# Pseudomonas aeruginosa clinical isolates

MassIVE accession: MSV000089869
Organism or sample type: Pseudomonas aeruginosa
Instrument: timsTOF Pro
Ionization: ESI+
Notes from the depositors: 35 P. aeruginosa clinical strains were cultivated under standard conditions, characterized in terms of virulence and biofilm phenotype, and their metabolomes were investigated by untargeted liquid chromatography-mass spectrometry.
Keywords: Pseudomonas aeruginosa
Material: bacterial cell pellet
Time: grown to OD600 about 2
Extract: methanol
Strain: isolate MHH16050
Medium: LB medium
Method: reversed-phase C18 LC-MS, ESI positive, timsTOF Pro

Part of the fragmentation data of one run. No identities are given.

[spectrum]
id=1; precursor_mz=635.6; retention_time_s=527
#m/z, height [%]
70.7, 100.0
330.2, 46.2
210.9, 34.6
155.1, 34.5
127.3, 32.4
183.0, 27.2
120.3, 16.3
86.6, 16.1
331.2, 8.9
302.0, 7.8
71.7, 7.4
232.9, 7.0
635.6, 5.9
283.9, 5.6
514.2, 4.7
485.8, 4.6
399.7, 4.5
312.1, 4.5
478.7, 4.5
273.9, 4.3
216.9, 3.7
110.4, 3.6
116.3, 3.6
184.0, 3.5
400.7, 3.5
126.3, 3.2
211.9, 3.1
371.4, 3.0
156.1, 2.9
102.4, 2.8
432.0, 2.5
244.9, 2.2
150.1, 2.2
228.9, 1.9
72.7, 1.9
109.4, 1.8

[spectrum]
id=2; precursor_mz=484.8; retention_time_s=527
#m/z, height [%]
70.7, 100.0
86.6, 25.9
214.9, 19.8
74.7, 10.0
183.0, 8.1
210.9, 7.8
84.6, 7.7
98.5, 4.6
56.8, 3.1
391.6, 2.8
101.5, 2.8
308.1, 2.7
71.7, 2.6
215.9, 2.4
194.9, 2.2
409.8, 2.2
181.0, 2.1
441.2, 2.1
126.3, 2.0
84.6, 2.0
187.0, 2.0
72.7, 1.9
184.0, 1.9
229.9, 1.9
155.1, 1.8
110.4, 1.8
116.3, 1.7
418.4, 1.7
129.2, 1.6
167.1, 1.6
297.0, 1.6
126.3, 1.5
359.3, 1.5
336.7, 1.5
345.7, 1.4
148.1, 1.4

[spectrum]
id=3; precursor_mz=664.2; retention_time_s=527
#m/z, height [%]
70.7, 100.0
344.2, 82.7
169.0, 69.8
664.2, 62.7
120.3, 49.7
226.9, 45.0
141.2, 38.0
316.1, 19.8
198.9, 16.7
345.2, 13.3
244.9, 10.6
492.8, 10.0
228.9, 8.5
216.9, 6.1
246.9, 6.0
591.6, 5.4
227.9, 5.0
170.0, 5.0
71.7, 4.8
183.0, 4.8
298.0, 3.9
326.1, 3.7
98.5, 3.6
102.4, 3.4
118.3, 3.4
317.1, 3.3
413.8, 3.2
544.7, 3.0
493.9, 2.8
72.7, 2.8
121.3, 2.5
142.2, 2.4
86.6, 2.3
126.3, 2.2
84.6, 2.0
374.4, 2.0

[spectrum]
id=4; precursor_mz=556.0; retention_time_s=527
#m/z, height [%]
70.7, 100.0
326.1, 96.3
228.9, 33.8
200.0, 29.9
86.6, 25.0
327.2, 15.3
227.9, 12.0
155.1, 8.0
96.5, 7.3
141.2, 7.3
71.7, 4.3
98.4, 4.3
229.9, 4.2
116.3, 3.8
69.7, 3.7
183.0, 3.5
200.9, 3.4
98.5, 3.4
87.6, 3.0
138.2, 2.7
126.3, 2.6
113.4, 2.6
110.4, 2.5
194.9, 2.4
325.1, 2.0
85.6, 1.7
210.9, 1.6
132.3, 1.6
167.1, 1.6
164.0, 1.6
328.2, 1.5
238.9, 1.1
219.9, 1.1
243.9, 1.0
244.9, 1.0

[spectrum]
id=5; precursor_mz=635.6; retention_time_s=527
#m/z, height [%]
70.7, 100.0
330.2, 51.5
127.3, 37.0
210.9, 32.5
183.0, 32.1
155.1, 27.6
120.3, 13.2
86.6, 12.3
331.2, 8.4
399.7, 7.9
635.6, 7.3
302.0, 5.8
211.9, 4.7
244.9, 4.6
312.1, 4.3
128.3, 4.2
216.9, 4.2
514.2, 3.9
232.9, 3.7
283.9, 3.7
485.8, 3.6
184.0, 3.6
116.3, 3.0
478.7, 2.9
110.4, 2.8
71.7, 2.6
371.4, 2.6
400.7, 2.4
432.0, 2.4
214.9, 2.2
273.9, 2.2
138.2, 2.1
255.9, 2.0
228.9, 1.7
150.1, 1.5
284.9, 1.5

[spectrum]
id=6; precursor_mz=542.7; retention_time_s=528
#m/z, height [%]
70.7, 100.0
214.9, 86.2
200.0, 63.4
86.6, 41.5
141.2, 13.2
183.0, 12.4
227.9, 11.6
155.1, 11.6
74.7, 10.4
215.9, 10.3
201.0, 9.5
243.9, 9.1
98.5, 8.3
84.6, 7.3
183.0, 6.3
539.6, 6.1
126.3, 6.0
120.3, 5.7
167.1, 5.6
316.1, 5.3
72.7, 4.8
169.1, 4.7
138.2, 4.2
229.9, 4.2
418.4, 4.2
101.5, 4.2
418.9, 3.8
197.0, 3.7
126.3, 3.6
210.9, 3.5
96.5, 3.5
153.1, 3.5
193.0, 3.4
310.5, 3.3
525.4, 3.3
116.3, 3.1

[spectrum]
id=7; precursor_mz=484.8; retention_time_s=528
#m/z, height [%]
70.7, 100.0
214.9, 43.4
86.6, 29.2
74.7, 9.5
71.7, 8.6
84.6, 8.5
101.5, 7.8
183.0, 5.8
210.9, 5.8
98.5, 5.5
215.9, 5.5
418.4, 5.2
167.1, 3.8
72.7, 3.6
116.3, 3.6
126.3, 3.2
155.1, 2.5
69.7, 2.4
194.9, 2.2
316.6, 2.2
171.0, 2.1
127.3, 2.1
308.1, 2.1
216.9, 2.0
431.0, 2.0
312.1, 2.0
418.9, 2.0
71.7, 1.9
243.9, 1.9
336.7, 1.9
353.3, 1.8
110.4, 1.8
122.3, 1.7
262.9, 1.7
211.9, 1.6
422.0, 1.6

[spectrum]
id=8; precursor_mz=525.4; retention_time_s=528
#m/z, height [%]
70.7, 100.0
260.9, 99.1
120.3, 93.9
136.2, 68.6
232.9, 65.2
244.9, 55.8
116.3, 40.4
262.9, 39.2
216.9, 28.5
525.4, 18.9
261.9, 16.1
360.3, 11.3
245.9, 10.3
121.3, 9.4
408.8, 8.2
233.9, 7.6
119.3, 7.2
91.5, 6.6
263.9, 5.8
137.2, 5.3
217.9, 4.2
409.8, 3.9
361.4, 3.6
98.5, 3.5
126.3, 2.6
71.7, 2.5
204.9, 2.2
117.3, 1.5
118.3, 1.5
147.1, 1.3
427.0, 1.1

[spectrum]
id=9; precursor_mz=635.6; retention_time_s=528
#m/z, height [%]
70.7, 100.0
330.2, 53.9
210.9, 40.9
127.3, 39.3
155.1, 35.8
183.0, 25.2
86.6, 12.6
120.3, 11.5
302.0, 8.8
635.6, 8.2
331.2, 8.0
478.7, 7.2
485.8, 5.3
283.9, 4.9
399.7, 4.7
514.2, 4.3
184.0, 3.8
232.9, 3.8
71.7, 3.6
371.4, 3.4
128.3, 3.3
216.9, 3.3
244.9, 3.1
273.9, 3.1
211.9, 2.9
138.2, 2.9
132.2, 2.4
156.1, 2.3
486.8, 2.3
432.0, 2.1
255.9, 2.1
98.5, 2.0
312.1, 2.0
400.7, 1.9
116.3, 1.7
133.2, 1.3

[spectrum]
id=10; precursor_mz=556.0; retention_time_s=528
#m/z, height [%]
70.7, 100.0
326.1, 91.0
228.9, 32.8
200.0, 25.6
86.6, 24.4
327.2, 16.7
227.9, 12.4
155.1, 11.4
141.2, 6.8
71.7, 6.0
98.5, 6.0
87.6, 4.8
183.0, 4.0
229.9, 3.8
138.2, 3.6
325.1, 2.7
98.4, 2.6
201.0, 2.2
96.5, 2.1
116.3, 2.0
194.9, 2.0
243.9, 2.0
69.7, 2.0
72.7, 1.9
439.6, 1.7
70.7, 1.7
126.3, 1.7
85.6, 1.6
167.1, 1.4
439.1, 1.4

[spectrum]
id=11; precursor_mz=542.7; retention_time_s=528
#m/z, height [%]
70.7, 100.0
214.9, 67.6
200.0, 55.5
86.6, 38.0
183.0, 14.5
74.7, 13.3
227.9, 11.4
215.9, 11.1
155.1, 10.2
141.2, 10.0
98.5, 8.6
278.9, 7.6
201.0, 5.8
183.0, 5.0
71.7, 4.7
316.1, 4.7
101.5, 4.5
126.3, 4.5
120.3, 4.2
418.4, 3.9
539.6, 3.9
194.9, 3.8
126.3, 3.7
210.9, 3.5
325.1, 3.5
138.2, 3.4
171.0, 3.2
243.9, 3.2
130.2, 3.2
84.6, 3.2
69.7, 2.7
96.5, 2.7
87.6, 2.6
409.8, 2.3
418.9, 2.1
167.0, 1.8

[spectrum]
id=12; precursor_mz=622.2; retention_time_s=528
#m/z, height [%]
70.7, 100.0
216.9, 33.1
316.1, 26.2
127.3, 22.0
167.0, 22.0
505.0, 17.6
476.6, 15.7
244.9, 15.3
360.3, 14.5
183.0, 12.6
155.1, 11.6
210.9, 9.9
120.3, 9.4
194.9, 8.4
116.3, 8.2
258.8, 7.8
86.6, 7.6
622.3, 7.1
317.1, 6.9
341.2, 5.2
56.8, 4.9
506.0, 4.0
356.2, 3.9
217.9, 3.7
514.2, 3.7
399.7, 3.6
71.7, 3.4
477.6, 3.1
168.0, 3.1
177.9, 3.0
464.5, 2.9
128.3, 2.9
181.0, 2.7
328.1, 2.6
218.9, 2.5
84.6, 2.5

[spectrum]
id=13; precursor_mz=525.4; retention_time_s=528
#m/z, height [%]
70.7, 100.0
120.3, 88.7
260.9, 84.1
136.2, 67.5
232.9, 64.5
244.9, 49.3
262.9, 40.3
116.3, 37.3
216.9, 27.0
525.4, 17.2
360.3, 13.0
261.9, 13.0
408.8, 9.9
245.9, 8.0
233.9, 8.0
121.3, 6.7
263.9, 6.5
98.5, 6.3
91.5, 5.5
119.3, 5.4
137.2, 5.1
71.7, 5.0
126.3, 4.1
217.9, 3.8
361.4, 2.5
409.8, 2.1
86.6, 1.7
243.8, 1.6
117.3, 1.6
147.1, 1.2
204.9, 1.0
427.0, 1.0

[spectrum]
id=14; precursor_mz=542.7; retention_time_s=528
#m/z, height [%]
214.9, 100.0
70.7, 84.1
200.0, 63.5
86.6, 27.9
227.9, 17.5
155.1, 14.5
183.0, 12.7
215.9, 9.5
183.0, 8.9
126.3, 8.7
201.0, 8.1
141.2, 7.5
539.6, 6.5
98.5, 6.3
316.1, 5.8
74.7, 5.4
418.9, 4.9
84.6, 4.4
418.4, 4.2
278.9, 4.1
210.9, 4.0
101.5, 3.9
243.9, 3.9
98.4, 3.9
167.1, 3.7
308.1, 3.6
169.1, 3.6
87.6, 3.5
194.9, 3.3
120.3, 3.3
325.1, 3.2
71.7, 3.0
521.3, 2.8
126.3, 2.6
345.2, 2.5
228.9, 2.3

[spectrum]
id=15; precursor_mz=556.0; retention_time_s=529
#m/z, height [%]
326.1, 100.0
70.7, 96.0
228.9, 38.5
200.0, 30.6
86.6, 27.2
327.2, 18.3
227.9, 11.9
155.1, 10.4
141.2, 6.7
71.7, 6.5
87.6, 5.5
98.4, 4.6
98.5, 4.5
201.0, 4.5
96.5, 4.4
183.0, 4.4
126.3, 4.1
229.9, 4.0
138.2, 3.4
85.6, 2.7
325.1, 2.7
116.3, 2.5
194.9, 2.4
438.6, 2.2
328.2, 2.2
439.1, 2.0
110.4, 1.9
69.7, 1.8
113.4, 1.7
214.9, 1.7
243.9, 1.3
390.1, 1.3
165.0, 1.1
450.3, 1.1
230.9, 1.1

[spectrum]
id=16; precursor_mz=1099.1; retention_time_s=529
#m/z, height [%]
70.7, 100.0
1099.1, 46.8
863.0, 44.0
183.0, 42.8
86.6, 35.6
200.0, 33.5
126.3, 25.1
876.5, 21.8
210.9, 21.1
98.5, 19.2
864.1, 18.2
214.9, 16.1
229.9, 11.7
194.9, 11.5
155.1, 11.4
877.5, 10.0
642.7, 9.4
308.1, 9.2
141.2, 9.0
294.0, 7.3
772.2, 6.9
126.3, 6.8
227.9, 6.8
312.1, 6.6
119.3, 6.3
181.0, 6.2
643.8, 6.2
84.6, 6.0
865.1, 6.0
167.1, 5.7
167.0, 5.4
193.0, 4.9
640.7, 4.7
525.4, 4.3
211.9, 4.2
171.0, 4.0

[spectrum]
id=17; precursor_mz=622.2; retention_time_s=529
#m/z, height [%]
70.7, 100.0
216.9, 38.7
476.6, 27.3
316.1, 25.2
127.3, 24.1
167.0, 22.2
120.3, 15.6
244.9, 14.2
155.1, 14.1
505.0, 13.9
360.3, 13.5
116.3, 11.8
183.0, 10.8
194.9, 9.1
210.9, 8.8
84.6, 8.8
356.2, 8.4
258.8, 7.2
56.8, 6.9
622.3, 5.6
177.9, 5.5
217.9, 5.1
506.0, 5.0
317.1, 4.8
302.0, 4.6
622.2, 4.2
72.7, 4.2
175.9, 3.7
148.1, 3.6
181.0, 3.4
514.2, 3.4
139.2, 3.3
168.0, 3.0
71.7, 3.0
110.4, 2.9
141.2, 2.9

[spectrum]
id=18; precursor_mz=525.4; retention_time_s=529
#m/z, height [%]
70.7, 100.0
260.9, 99.7
120.3, 93.5
232.9, 68.7
244.9, 59.0
136.2, 58.9
262.9, 46.6
116.3, 37.8
216.9, 28.3
525.4, 20.8
261.9, 14.4
360.3, 12.9
408.8, 12.3
245.9, 9.3
233.9, 7.9
119.3, 6.5
91.5, 6.5
121.3, 6.2
263.9, 6.1
126.3, 5.4
137.2, 4.5
217.9, 4.1
71.7, 3.5
361.3, 3.5
409.8, 3.0
98.5, 2.8
243.8, 1.5
204.9, 1.3
427.0, 1.3
117.3, 1.3
72.7, 1.1
147.1, 1.1
339.1, 1.0

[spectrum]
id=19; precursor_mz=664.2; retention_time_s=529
#m/z, height [%]
70.7, 100.0
344.2, 49.7
169.0, 33.8
120.3, 28.5
664.2, 23.0
141.2, 21.8
226.9, 18.7
198.9, 8.6
492.8, 8.0
345.2, 6.6
216.9, 5.9
316.1, 5.4
183.0, 5.1
244.9, 5.0
246.9, 4.5
228.9, 3.5
591.6, 3.4
71.7, 3.3
98.5, 3.0
170.0, 2.9
72.7, 2.6
269.9, 2.2
544.7, 2.2
84.6, 2.2
199.9, 2.1
227.9, 2.0
118.3, 1.9
126.3, 1.8
121.3, 1.7
493.9, 1.7
545.7, 1.5
326.1, 1.5
102.4, 1.5
413.8, 1.5
317.1, 1.3
645.8, 1.3

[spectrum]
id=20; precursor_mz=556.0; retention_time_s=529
#m/z, height [%]
70.7, 100.0
326.1, 88.7
200.0, 32.8
228.9, 32.8
86.6, 28.2
327.2, 19.2
227.9, 14.7
155.1, 9.9
141.2, 8.9
71.7, 4.7
98.5, 4.6
87.6, 3.8
69.7, 3.8
183.0, 3.6
201.0, 3.4
229.9, 3.2
126.3, 2.8
325.1, 2.7
439.1, 2.5
138.2, 2.3
98.4, 2.2
438.6, 2.2
194.9, 2.1
120.3, 1.9
116.3, 1.9
96.5, 1.7
389.6, 1.7
156.1, 1.4
328.2, 1.4
308.1, 1.3
183.0, 1.2
243.9, 1.2
85.6, 1.1

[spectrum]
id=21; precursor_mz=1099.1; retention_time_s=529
#m/z, height [%]
70.7, 100.0
863.0, 67.7
86.6, 67.6
1099.1, 56.3
183.0, 51.7
200.0, 36.9
210.9, 36.5
876.5, 29.8
126.3, 28.5
98.5, 27.8
155.1, 22.4
214.9, 21.5
864.1, 21.4
194.9, 20.0
126.3, 15.7
865.1, 14.4
183.0, 12.7
167.1, 12.1
308.1, 11.8
141.2, 11.7
877.5, 11.6
229.9, 11.0
642.8, 10.8
312.1, 9.6
294.0, 9.1
773.2, 8.1
101.5, 7.5
772.2, 7.2
640.7, 7.1
119.3, 7.0
184.0, 6.3
193.0, 5.9
211.9, 5.9
228.9, 5.9
74.7, 5.8
409.8, 5.6

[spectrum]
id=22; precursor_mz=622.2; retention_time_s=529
#m/z, height [%]
70.7, 100.0
216.9, 49.0
244.9, 17.0
127.3, 14.3
316.1, 13.9
116.3, 12.1
167.0, 11.6
258.8, 11.0
120.3, 10.5
84.6, 9.0
86.6, 8.1
217.9, 7.8
476.6, 7.7
360.3, 7.7
155.1, 7.3
356.2, 6.8
71.7, 6.6
210.9, 6.4
328.1, 5.7
56.8, 5.4
194.9, 4.4
183.0, 4.3
341.2, 3.8
399.7, 3.6
84.6, 3.0
184.0, 2.9
141.2, 2.8
245.9, 2.7
177.9, 2.7
243.9, 2.5
505.0, 2.5
317.1, 2.5
262.9, 2.3
302.0, 2.3
61.8, 2.3
87.6, 2.1

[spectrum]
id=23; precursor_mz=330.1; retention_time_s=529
#m/z, height [%]
70.7, 100.0
72.7, 46.1
141.2, 22.2
84.6, 16.8
120.3, 16.1
169.0, 10.7
55.8, 6.4
71.7, 5.4
102.4, 5.4
118.3, 5.3
269.9, 3.9
56.8, 3.8
216.9, 3.7
198.9, 3.3
142.2, 3.0
73.7, 2.9
103.4, 2.8
144.7, 2.8
57.8, 2.2
91.5, 2.1
183.0, 1.9
298.0, 1.8
198.9, 1.8
244.9, 1.7
228.9, 1.6
151.1, 1.5
167.0, 1.3
170.0, 1.2
152.1, 1.1
217.9, 1.1

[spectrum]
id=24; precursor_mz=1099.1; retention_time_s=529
#m/z, height [%]
70.7, 100.0
863.0, 65.8
1099.1, 52.1
183.0, 49.8
86.6, 44.9
200.0, 41.7
210.9, 29.4
864.1, 26.7
876.5, 26.5
126.3, 26.4
214.9, 26.3
98.5, 22.0
194.9, 17.1
155.1, 16.6
167.1, 13.4
308.1, 12.7
294.0, 10.6
877.5, 10.2
126.3, 8.5
183.0, 8.3
229.9, 8.1
119.3, 7.7
772.2, 6.9
312.1, 6.5
211.9, 6.5
865.1, 6.5
184.0, 5.9
409.8, 5.7
267.9, 5.5
201.0, 5.4
642.8, 5.0
1080.3, 5.0
169.1, 4.7
184.0, 4.7
171.0, 4.7
101.5, 4.5

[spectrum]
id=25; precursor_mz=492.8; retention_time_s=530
#m/z, height [%]
70.7, 100.0
120.3, 42.9
104.4, 25.2
244.9, 17.4
116.3, 16.4
376.4, 16.2
228.9, 16.0
86.6, 15.3
56.8, 13.4
200.9, 11.9
216.9, 10.6
61.8, 10.5
262.9, 8.6
245.9, 7.1
181.0, 5.8
98.5, 5.7
360.3, 5.5
71.7, 5.4
492.8, 4.7
72.7, 4.5
214.9, 4.0
103.4, 3.7
132.2, 3.4
328.1, 2.9
102.4, 2.6
225.9, 2.6
228.9, 2.5
361.3, 2.5
377.4, 2.4
196.9, 2.0
55.8, 2.0
74.7, 1.8
167.0, 1.8
110.4, 1.8
229.9, 1.6
153.1, 1.6

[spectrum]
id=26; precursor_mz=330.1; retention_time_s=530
#m/z, height [%]
70.7, 100.0
72.7, 32.0
141.2, 25.0
84.6, 19.6
169.0, 14.2
120.3, 13.8
55.8, 8.1
216.9, 6.8
102.4, 6.6
118.3, 5.0
56.8, 4.5
71.7, 3.9
73.7, 3.7
103.4, 3.0
77.6, 2.8
298.0, 2.7
152.1, 2.7
86.6, 2.2
144.7, 2.2
269.9, 2.2
183.0, 2.1
121.3, 2.0
244.9, 1.9
170.0, 1.3
155.1, 1.2
158.0, 1.1
226.9, 1.1
151.1, 1.0
217.9, 1.0

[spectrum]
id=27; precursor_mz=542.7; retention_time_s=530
#m/z, height [%]
214.9, 100.0
200.0, 73.2
70.7, 40.8
227.9, 20.5
86.6, 14.8
215.9, 10.3
201.0, 5.5
155.1, 5.0
74.7, 5.0
418.4, 4.8
141.2, 4.8
183.0, 4.0
183.0, 4.0
126.3, 3.4
418.9, 3.4
228.9, 2.7
316.1, 2.4
308.1, 2.2
210.9, 2.1
539.6, 2.0
98.5, 2.0
84.6, 1.7
278.9, 1.7
101.5, 1.6
167.1, 1.5
216.9, 1.5
96.5, 1.2
317.1, 1.1
98.4, 1.1
294.0, 1.1
127.3, 1.0

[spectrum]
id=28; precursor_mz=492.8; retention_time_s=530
#m/z, height [%]
70.7, 100.0
120.3, 57.4
104.4, 29.1
116.3, 23.3
228.9, 19.2
376.4, 17.4
244.9, 15.4
200.9, 15.2
262.9, 12.6
61.8, 12.5
56.8, 11.5
360.3, 10.4
86.6, 8.1
181.0, 7.4
492.8, 7.1
214.9, 7.1
216.9, 4.7
72.7, 4.3
71.7, 4.3
201.9, 4.2
245.9, 3.8
173.0, 3.6
121.3, 3.1
118.3, 2.8
377.4, 2.5
183.0, 2.4
125.3, 2.4
98.5, 2.2
117.3, 2.2
129.3, 2.0
166.0, 1.7
228.9, 1.7
263.9, 1.7
328.1, 1.7
84.6, 1.6
361.3, 1.6

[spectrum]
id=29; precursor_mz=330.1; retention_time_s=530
#m/z, height [%]
70.7, 100.0
72.7, 37.6
141.2, 17.4
84.6, 14.5
120.3, 13.9
169.0, 11.9
55.8, 8.1
118.3, 7.9
102.4, 7.7
216.9, 7.6
71.7, 5.1
198.9, 3.5
56.8, 3.5
137.2, 2.7
152.1, 2.6
298.0, 2.6
103.4, 2.6
57.8, 2.5
269.9, 2.3
244.9, 2.3
170.0, 2.2
132.2, 2.2
144.7, 2.1
183.0, 1.8
84.6, 1.8
184.0, 1.5
217.9, 1.4
226.9, 1.3
145.2, 1.0

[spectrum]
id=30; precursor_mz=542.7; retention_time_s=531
#m/z, height [%]
214.9, 100.0
200.0, 71.1
70.7, 40.3
227.9, 20.5
86.6, 10.9
215.9, 9.0
155.1, 7.2
183.0, 6.1
201.0, 5.7
141.2, 5.0
183.0, 3.9
74.7, 3.9
418.4, 3.2
98.5, 3.1
316.1, 2.9
539.6, 2.8
308.1, 2.7
126.3, 2.3
84.6, 2.2
210.9, 2.1
418.9, 2.1
194.9, 2.0
169.1, 2.0
87.6, 1.8
228.9, 1.6
98.4, 1.4
278.9, 1.4
216.9, 1.4
71.7, 1.3
96.5, 1.2
167.1, 1.2
101.5, 1.1
138.2, 1.1

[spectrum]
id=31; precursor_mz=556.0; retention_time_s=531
#m/z, height [%]
326.1, 100.0
70.7, 90.2
228.9, 36.7
200.0, 31.6
86.6, 31.0
227.9, 12.4
327.2, 11.4
155.1, 11.3
141.2, 7.2
439.1, 6.8
438.6, 6.7
98.5, 5.1
71.7, 4.9
201.0, 4.0
87.6, 3.4
167.1, 3.2
194.9, 3.2
96.5, 2.9
183.0, 2.8
98.4, 2.7
116.3, 2.7
126.3, 2.5
439.6, 2.5
389.6, 2.5
229.9, 2.4
221.9, 2.3
325.1, 2.3
69.7, 2.1
210.9, 1.8
138.2, 1.5
164.0, 1.4
328.2, 1.4
214.9, 1.3
72.7, 1.3
229.9, 1.2

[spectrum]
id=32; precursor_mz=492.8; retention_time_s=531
#m/z, height [%]
70.7, 100.0
120.3, 59.8
104.4, 38.8
116.3, 33.4
376.4, 25.7
228.9, 25.6
244.9, 20.4
200.9, 20.3
56.8, 14.9
216.9, 13.0
262.9, 11.6
61.8, 11.2
360.3, 8.0
492.8, 7.9
86.6, 7.2
377.5, 5.5
84.6, 5.1
181.0, 5.1
214.9, 4.3
229.9, 4.3
378.4, 3.9
71.7, 3.4
121.3, 3.2
183.0, 3.0
358.3, 2.7
105.4, 2.7
228.9, 2.6
110.4, 2.5
263.9, 2.5
225.9, 2.2
173.0, 2.1
361.4, 2.1
245.9, 2.0
98.5, 1.9
210.9, 1.9
217.9, 1.7

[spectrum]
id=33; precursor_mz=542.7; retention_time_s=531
#m/z, height [%]
214.9, 100.0
200.0, 66.6
70.7, 35.6
227.9, 20.1
86.6, 13.4
215.9, 10.9
74.7, 6.5
155.1, 6.1
201.0, 5.6
418.4, 4.4
183.0, 4.3
183.0, 3.6
141.2, 3.5
316.1, 2.7
228.9, 2.6
126.3, 2.3
308.1, 1.9
169.1, 1.8
418.9, 1.8
98.5, 1.7
539.6, 1.6
84.6, 1.5
138.2, 1.4
71.7, 1.3
325.1, 1.2
88.5, 1.2
101.5, 1.2
310.5, 1.2
126.3, 1.2
110.4, 1.0
87.6, 1.0

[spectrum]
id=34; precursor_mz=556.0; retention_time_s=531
#m/z, height [%]
70.7, 100.0
326.1, 79.8
200.0, 35.8
228.9, 32.4
86.6, 28.4
227.9, 17.6
327.2, 14.6
155.1, 9.3
141.2, 7.2
71.7, 5.6
438.6, 5.5
98.5, 5.0
183.0, 4.6
110.4, 4.4
126.3, 4.3
138.2, 4.2
439.1, 4.2
87.6, 3.8
389.6, 3.5
201.0, 3.3
194.9, 3.1
229.9, 2.8
390.1, 2.8
325.1, 2.7
69.7, 2.3
98.4, 2.2
72.7, 2.1
116.3, 2.0
110.4, 2.0
167.1, 1.9
328.2, 1.4
389.1, 1.3
221.9, 1.2
200.9, 1.1

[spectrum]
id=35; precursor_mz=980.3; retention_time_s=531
#m/z, height [%]
70.7, 100.0
980.3, 52.0
86.6, 47.0
183.0, 29.5
98.5, 25.5
210.9, 18.1
214.9, 12.9
758.8, 11.5
194.9, 9.8
863.0, 8.3
101.5, 8.3
116.3, 7.7
864.0, 7.3
84.6, 6.6
759.8, 6.3
126.3, 6.0
167.1, 5.9
119.3, 5.2
655.1, 4.9
110.4, 4.7
71.7, 4.4
127.3, 4.3
308.1, 4.2
311.1, 4.1
184.0, 3.9
136.2, 3.9
185.0, 3.8
74.7, 3.7
961.6, 3.6
194.9, 3.5
642.7, 3.5
416.9, 3.4
525.4, 3.3
102.4, 3.0
865.1, 3.0
211.9, 3.0

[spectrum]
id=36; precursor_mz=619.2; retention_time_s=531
#m/z, height [%]
70.7, 100.0
136.2, 27.1
485.8, 23.6
86.6, 23.0
229.9, 23.0
155.1, 20.3
244.9, 15.9
234.9, 14.8
517.2, 13.4
120.3, 12.0
183.0, 11.8
216.9, 11.2
84.6, 10.5
517.8, 10.3
486.3, 9.8
72.7, 9.2
147.1, 7.4
173.0, 6.6
127.3, 6.1
71.7, 6.0
568.7, 5.8
302.0, 4.8
360.3, 4.7
137.2, 4.4
486.8, 4.4
362.4, 4.2
121.3, 4.2
110.4, 4.1
243.9, 4.1
316.1, 4.1
230.9, 4.0
141.2, 3.7
194.9, 3.6
212.9, 3.6
129.3, 3.3
210.9, 3.2

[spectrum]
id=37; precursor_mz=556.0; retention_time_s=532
#m/z, height [%]
326.1, 100.0
70.7, 82.5
200.0, 49.7
228.9, 32.8
86.6, 23.0
327.2, 16.5
227.9, 16.0
439.1, 10.9
155.1, 9.6
438.6, 9.3
141.2, 5.6
183.0, 5.6
194.9, 4.5
98.5, 3.9
229.9, 3.9
325.1, 3.8
98.4, 3.7
87.6, 3.5
201.0, 3.2
439.6, 3.0
72.7, 2.7
389.6, 2.5
71.7, 2.5
87.6, 2.4
138.2, 2.4
116.3, 2.3
110.4, 2.1
126.3, 2.0
210.9, 1.9
214.9, 1.9
328.2, 1.9
183.0, 1.8
200.9, 1.8
228.9, 1.3
156.1, 1.1
222.9, 1.1

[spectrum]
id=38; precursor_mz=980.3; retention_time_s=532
#m/z, height [%]
70.7, 100.0
980.3, 46.2
86.6, 40.9
183.0, 37.1
758.8, 26.5
214.9, 15.6
98.5, 15.3
210.9, 8.9
863.0, 7.4
126.3, 7.2
655.1, 5.8
759.8, 5.5
74.7, 5.5
167.1, 5.0
331.1, 5.0
110.4, 4.9
194.9, 4.8
87.6, 4.7
656.1, 4.7
308.1, 4.6
184.0, 4.6
422.0, 4.3
71.7, 4.1
184.0, 4.1
211.9, 4.0
543.7, 4.0
741.3, 3.9
126.3, 3.7
119.3, 3.7
760.8, 3.6
171.0, 3.6
294.0, 3.5
427.0, 3.4
68.7, 3.4
242.9, 3.3
326.2, 3.3

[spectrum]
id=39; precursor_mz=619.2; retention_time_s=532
#m/z, height [%]
70.7, 100.0
136.2, 32.3
229.9, 31.0
485.8, 22.5
234.9, 22.3
155.1, 20.7
86.6, 18.9
216.9, 17.7
486.3, 15.8
72.7, 15.3
84.6, 14.1
244.9, 11.1
262.9, 10.2
517.2, 9.8
120.3, 9.7
127.3, 8.4
243.9, 8.1
517.8, 7.0
147.1, 6.8
568.7, 6.1
71.7, 5.9
84.6, 5.8
360.3, 5.6
129.3, 5.5
217.9, 5.4
359.3, 5.3
173.0, 5.3
116.3, 5.2
167.0, 5.0
316.1, 4.8
110.4, 4.5
137.2, 4.4
225.9, 4.4
265.9, 4.4
147.2, 4.2
101.5, 4.2

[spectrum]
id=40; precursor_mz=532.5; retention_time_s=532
#m/z, height [%]
70.7, 100.0
228.9, 28.0
120.3, 24.5
155.1, 17.2
216.9, 12.5
86.6, 10.3
383.6, 9.4
286.0, 9.2
244.9, 9.1
127.3, 8.8
72.7, 6.9
116.3, 6.8
532.5, 5.5
384.6, 4.0
103.4, 3.9
115.4, 3.9
229.9, 3.6
156.1, 3.4
71.7, 3.0
121.3, 2.9
129.3, 2.8
302.0, 2.7
251.9, 2.6
110.4, 2.5
132.3, 2.4
98.5, 2.4
155.1, 2.3
399.7, 2.3
193.9, 1.9
214.9, 1.8
173.0, 1.7
342.3, 1.7
303.0, 1.7
223.9, 1.6
273.9, 1.5
337.2, 1.5
